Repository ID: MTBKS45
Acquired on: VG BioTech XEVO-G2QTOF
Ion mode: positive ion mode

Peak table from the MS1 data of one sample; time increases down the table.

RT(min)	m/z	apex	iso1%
0.05	113.964	3.3e2	-
0.07	143.957	3.9e2	-
0.11	186.956	5.7e2	-
0.12	143.958	4.6e2	-
0.12	135.947	2.9e2	-
0.12	113.965	3.1e2	-
0.14	158.004	3.0e2	-
0.14	143.962	3.2e2	-
0.18	186.958	5.3e2	-
0.19	128.951	3.1e2	-
0.19	176.974	2.7e2	10
0.20	182.986	2.8e2	-
0.20	128.954	2.7e2	-
0.21	159.967	3.0e2	-
0.22	130.968	4.2e2	-
0.22	159.970	4.4e2	-
0.23	186.957	6.1e2	-
0.24	130.966	2.8e2	-
0.25	158.002	3.6e2	-
0.25	143.961	3.1e2	-
0.26	135.945	2.9e2	-
0.26	130.968	4.9e2	-
0.26	159.968	4.5e2	-
0.27	176.971	2.8e2	-
0.29	113.965	2.8e2	-
0.30	128.951	3.2e2	-
0.31	130.969	3.5e2	-
0.32	158.004	3.4e2	-
0.32	130.966	3.2e2	-
0.32	143.959	3.2e2	-
0.35	186.957	6.1e2	16
0.35	186.961	3.2e2	-
0.37	182.986	3.0e2	-
0.39	128.951	2.8e2	-
0.39	159.969	4.4e2	-
0.41	143.960	3.1e2	-
0.42	186.957	5.4e2	-
0.42	158.003	4.0e2	-
0.43	159.968	5.9e2	-
0.43	128.949	2.7e2	-
0.44	128.950	3.5e2	-
0.44	182.989	3.3e2	-
0.45	145.931	2.9e2	12
0.48	135.946	3.0e2	-
0.50	159.968	4.4e2	-
0.50	130.966	4.1e2	-
0.52	158.004	4.0e2	-
0.52	176.974	3.3e2	-
0.53	130.967	3.9e2	-
0.53	128.950	3.1e2	-
0.53	186.957	5.5e2	-
0.53	158.003	3.4e2	-
0.54	158.008	2.9e2	-
0.55	186.959	4.3e2	-
0.55	128.953	3.4e2	-
0.56	143.961	4.3e2	-
0.56	186.955	4.6e2	-
0.57	113.965	3.3e2	-
0.59	159.968	4.1e2	-
0.60	130.966	3.5e2	-
0.60	186.957	5.1e2	17
0.61	130.969	2.7e2	-
0.62	159.971	2.9e2	-
0.62	128.950	2.8e2	-
0.63	158.004	3.2e2	-
0.63	113.966	2.8e2	-
0.65	159.968	4.1e2	-
0.66	186.957	6.5e2	14
0.70	146.030	3.4e2	-
0.70	243.000	3.6e2	-
0.71	129.139	5.1e2	-
0.71	102.035	3.7e2	-
0.71	183.962	3.1e2	-
0.71	112.112	2.9e2	-
0.71	442.870	3.3e2	-
0.71	244.004	3.7e2	-
0.71	134.996	3.1e2	-
0.72	265.934	3.6e2	-
0.72	241.967	2.7e2	-
0.72	384.929	4.1e2	-
0.72	383.933	3.8e2	-
0.72	203.972	2.7e2	-
0.72	244.000	2.7e2	-
0.72	640.886	4.6e2	57
0.72	240.972	4.0e2	-
0.72	442.882	6.5e2	-
0.72	314.922	4.4e2	-
0.72	399.907	4.2e2	-
0.72	257.978	3.5e2	-
0.73	410.924	4.7e2	-
0.73	428.901	4.4e2	-
0.73	412.927	3.6e2	-
0.73	218.984	4.6e2	-
0.73	265.930	3.6e2	-
0.73	284.928	3.1e2	-
0.73	654.861	3.1e2	-
0.73	102.033	2.8e2	-
0.73	414.881	2.7e2	-
0.73	328.899	6.7e2	-
0.73	398.906	6.4e2	-
0.73	269.950	3.9e2	-
0.73	383.938	3.8e2	-
0.73	265.017	2.8e2	-
0.73	151.949	3.4e2	-
0.73	411.928	2.8e2	-
0.73	296.945	2.7e2	-
0.74	268.950	6.4e2	-
0.74	328.903	5.0e2	-
0.74	141.959	4.9e2	-
0.74	115.108	3.3e2	-
0.74	639.887	3.2e2	-
0.74	153.950	3.0e2	-
0.74	156.015	6.2e2	-
0.74	556.858	3.8e2	-
0.74	656.863	2.9e2	57
0.74	132.132	5.2e2	-
0.74	217.954	3.5e2	-
0.74	238.886	2.9e2	-
0.74	243.004	4.9e2	-
0.74	183.961	4.1e2	-
0.74	218.953	3.0e2	-
0.75	328.893	4.7e2	-
0.75	540.875	4.1e2	-
0.75	105.004	3.6e2	-
0.75	556.852	3.0e2	-
0.75	102.035	4.8e2	-
0.75	129.138	2.8e2	-
0.75	149.955	4.6e2	-
0.75	226.992	3.1e2	-
0.75	410.920	2.9e2	-
0.75	116.985	2.8e2	-
0.76	115.105	4.2e2	-
0.76	232.929	3.7e2	-
0.76	265.929	3.1e2	-
0.76	149.954	3.9e2	-
0.76	115.087	3.8e2	-
0.76	323.163	3.0e2	-
0.76	443.879	2.8e2	-
0.77	133.097	6.7e2	-
0.77	130.087	5.5e2	-
0.77	369.176	4.1e2	-
0.77	149.952	3.6e2	-
0.77	147.113	3.6e2	-
0.78	518.812	3.8e2	-
0.78	350.887	4.6e2	-
0.78	238.903	4.0e2	-
0.78	201.074	3.8e2	-
0.78	534.791	3.0e2	-
0.78	518.803	3.9e2	-
0.78	223.023	4.6e2	-
0.78	450.825	4.7e2	-
0.78	406.826	3.8e2	-
0.79	390.948	3.6e2	-
0.79	490.802	2.8e2	-
0.79	656.712	4.6e2	-
0.79	322.990	2.9e2	-
0.79	420.807	4.9e2	-
0.79	572.749	5.1e2	26
0.79	740.675	3.9e2	47
0.79	210.884	3.4e2	-
0.79	422.926	2.9e2	-
0.80	223.026	6.8e2	-
0.80	544.850	4.5e2	-
0.80	292.971	5.5e2	-
0.80	712.665	5.1e2	-
0.80	338.848	4.7e2	-
0.80	132.133	3.6e2	-
0.80	1047.506	4.6e2	-
0.80	628.835	4.2e2	-
0.80	210.887	4.0e2	-
0.81	504.768	4.3e2	-
0.81	642.836	2.7e2	-
0.81	526.757	3.2e2	-
0.81	630.811	3.2e2	-
0.81	231.986	3.0e2	-
0.81	796.604	6.2e2	-
0.81	796.633	5.7e2	-
0.81	1005.528	3.4e2	-
0.81	922.555	3.3e2	-
0.81	1298.385	3.1e2	72
0.81	628.817	5.7e2	-
0.81	459.771	5.1e2	-
0.81	545.731	4.8e2	-
0.81	1216.421	4.2e2	68
0.81	376.801	3.7e2	-
0.81	1133.474	2.8e2	-
0.81	1130.464	5.4e2	87
0.81	293.850	3.5e2	-
0.81	1006.541	3.5e2	-
0.81	588.881	3.5e2	-
0.81	543.724	3.3e2	-
0.81	1004.523	2.7e2	-
0.82	210.883	5.8e2	-
0.82	1006.514	4.3e2	78
0.82	1300.381	4.0e2	-
0.82	1384.328	3.6e2	52
0.82	1468.290	3.0e2	-
0.82	1215.423	3.0e2	-
0.82	390.946	2.8e2	-
0.82	921.575	2.8e2	-
0.82	1047.493	5.0e2	-
0.82	963.531	4.7e2	-
0.82	442.798	3.7e2	-
0.82	231.989	6.4e2	-
0.82	966.532	5.1e2	26
0.82	1174.447	2.9e2	-
0.82	378.935	2.8e2	-
0.82	376.805	5.6e2	-
0.82	214.845	3.7e2	-
0.82	1050.488	3.1e2	-
0.82	920.550	2.9e2	-
0.82	502.907	5.1e2	-
0.82	223.029	3.8e2	-
0.82	798.605	3.3e2	-
0.82	882.579	3.0e2	-
0.82	754.797	5.2e2	-
0.82	223.022	2.9e2	-
0.82	587.883	2.8e2	-
0.83	880.560	3.4e2	-
0.83	1214.440	3.0e2	-
0.83	207.889	5.9e2	-
0.83	716.613	4.4e2	-
0.83	838.754	3.1e2	-
0.83	380.777	6.6e2	-
0.83	548.690	6.0e2	-
0.83	419.956	5.8e2	-
0.83	628.685	4.5e2	-
0.83	634.657	4.0e2	-
0.83	382.773	3.0e2	-
0.83	380.762	4.6e2	-
0.83	418.736	4.4e2	-
0.83	547.068	3.8e2	-
0.83	718.612	3.3e2	-
0.83	319.878	3.2e2	-
0.83	504.913	5.3e2	-
0.83	195.066	4.3e2	-
0.83	603.769	4.2e2	-
0.83	800.577	3.1e2	-
0.83	420.731	3.0e2	-
0.83	319.872	2.8e2	-
0.84	601.765	6.7e2	-
0.84	464.731	6.2e2	-
0.84	376.894	5.5e2	-
0.84	532.710	4.9e2	-
0.84	231.990	4.0e2	-
0.84	183.961	6.3e2	-
0.84	517.810	5.6e2	-
0.84	547.058	5.5e2	-
0.84	151.951	4.2e2	-
0.84	628.781	4.1e2	-
0.84	382.766	3.9e2	-
0.84	448.743	3.4e2	-
0.84	642.789	3.2e2	-
0.84	265.930	3.1e2	-
0.84	532.702	5.4e2	-
0.84	534.704	3.0e2	-
0.84	294.932	2.8e2	-
0.84	343.945	2.8e2	-
0.84	558.842	5.3e2	-
0.84	222.033	4.1e2	-
0.84	477.992	3.6e2	-
0.84	550.698	3.1e2	-
0.84	392.910	3.1e2	-
0.84	254.033	3.4e2	-
0.84	114.893	2.9e2	-
0.84	474.872	2.9e2	-
0.85	280.821	6.1e2	-
0.85	247.914	5.7e2	-
0.85	519.016	4.5e2	-
0.85	351.973	4.0e2	-
0.85	505.003	3.4e2	-
0.85	408.925	3.1e2	-
0.85	437.051	4.0e2	-
0.85	210.967	3.9e2	-
0.85	219.028	4.9e2	-
0.85	324.966	4.5e2	-
0.85	157.105	4.5e2	-
0.85	386.961	3.4e2	-
0.85	431.939	3.2e2	-
0.85	480.953	2.9e2	-
0.85	394.995	2.7e2	-
0.85	387.185	5.4e2	-
0.85	112.896	5.2e2	-
0.85	259.987	4.6e2	-
0.86	396.875	4.5e2	-
0.86	209.955	3.7e2	-
0.86	286.786	2.8e2	-
0.86	157.108	4.3e2	-
0.86	296.921	3.6e2	-
0.86	106.049	2.8e2	-
0.86	348.783	3.9e2	-
0.86	358.923	4.1e2	-
0.86	148.078	2.7e2	-
0.86	133.062	6.5e2	-
0.86	134.046	5.0e2	-
0.87	177.124	5.2e2	-
0.87	446.761	4.8e2	-
0.87	156.077	4.1e2	-
0.87	209.958	4.1e2	-
0.87	275.847	4.7e2	-
0.87	171.017	3.0e2	-
0.87	515.701	2.8e2	-
0.87	168.007	2.8e2	-
0.87	187.031	6.0e2	-
0.87	313.804	5.3e2	-
0.87	214.845	4.4e2	-
0.87	459.867	2.8e2	-
0.87	414.757	4.3e2	-
0.87	120.067	3.9e2	-
0.87	411.787	3.4e2	-
0.88	381.084	4.8e2	-
0.88	376.799	4.0e2	-
0.88	275.850	6.6e2	-
0.88	249.040	4.9e2	-
0.88	120.064	3.2e2	-
0.88	446.764	2.9e2	-
0.88	148.078	2.9e2	-
0.89	249.038	3.8e2	-
0.89	411.783	3.3e2	-
0.89	173.021	2.7e2	-
0.90	214.059	5.5e2	-
0.90	177.063	3.1e2	-
0.90	349.006	2.8e2	-
0.90	388.904	3.2e2	-
0.90	215.018	5.0e2	-
0.90	285.015	3.1e2	-
0.90	240.871	2.9e2	-
0.90	275.849	3.4e2	-
0.91	176.103	3.7e2	-
0.91	158.093	2.7e2	-
0.93	455.112	3.1e2	-
0.93	215.018	3.6e2	-
0.94	258.110	6.4e2	-
0.94	177.059	3.3e2	-
0.94	191.107	4.8e2	-
0.94	455.116	4.5e2	-
0.94	372.925	4.0e2	-
0.94	273.972	3.8e2	-
0.94	304.149	2.9e2	-
0.94	662.091	4.6e2	-
0.94	565.003	6.0e2	-
0.94	353.085	5.9e2	19
0.94	176.104	4.9e2	-
0.94	431.073	5.9e2	-
0.94	819.192	3.5e2	-
0.95	203.151	4.4e2	-
0.95	586.188	4.0e2	-
0.95	430.080	3.6e2	-
0.95	382.039	2.9e2	-
0.95	394.121	2.8e2	-
0.96	586.178	3.7e2	46
0.96	157.016	5.8e2	-
0.96	372.115	3.6e2	-
0.96	553.172	5.5e2	-
0.96	360.091	5.2e2	-
0.96	382.083	6.1e2	-
0.96	591.112	6.0e2	-
0.96	671.071	5.2e2	-
0.96	372.123	4.0e2	-
0.96	613.165	3.0e2	-
0.96	576.131	6.3e2	-
0.96	313.138	4.0e2	-
0.96	328.119	3.2e2	-
0.97	157.012	6.4e2	-
0.97	143.036	4.9e2	-
0.97	325.076	4.7e2	-
0.97	584.127	4.0e2	-
0.97	124.040	5.8e2	-
0.97	539.140	5.7e2	-
0.97	118.033	5.4e2	-
0.97	664.116	5.2e2	27
0.97	343.133	3.6e2	-
0.97	330.119	3.3e2	-
0.97	265.119	3.2e2	-
0.97	833.098	2.7e2	-
0.97	473.168	6.3e2	-
0.97	478.004	5.4e2	-
0.97	554.164	4.1e2	-
0.97	146.064	5.9e2	-
0.97	795.152	4.5e2	21
0.97	591.076	3.9e2	-
0.97	163.059	2.7e2	-
0.97	256.084	6.7e2	-
0.97	261.036	4.8e2	-
0.97	325.080	4.0e2	-
0.97	554.114	3.1e2	-
0.98	175.024	4.3e2	-
0.98	265.114	3.6e2	-
0.98	345.094	3.0e2	-
0.98	383.081	4.5e2	-
0.98	576.139	4.4e2	-
0.98	671.078	3.0e2	-
0.98	127.038	4.8e2	-
0.98	130.032	4.5e2	-
0.98	348.072	3.4e2	-
0.98	555.167	3.0e2	-
0.98	504.159	2.9e2	-
0.98	250.015	5.7e2	-
0.98	261.039	4.8e2	-
0.98	145.049	3.7e2	-
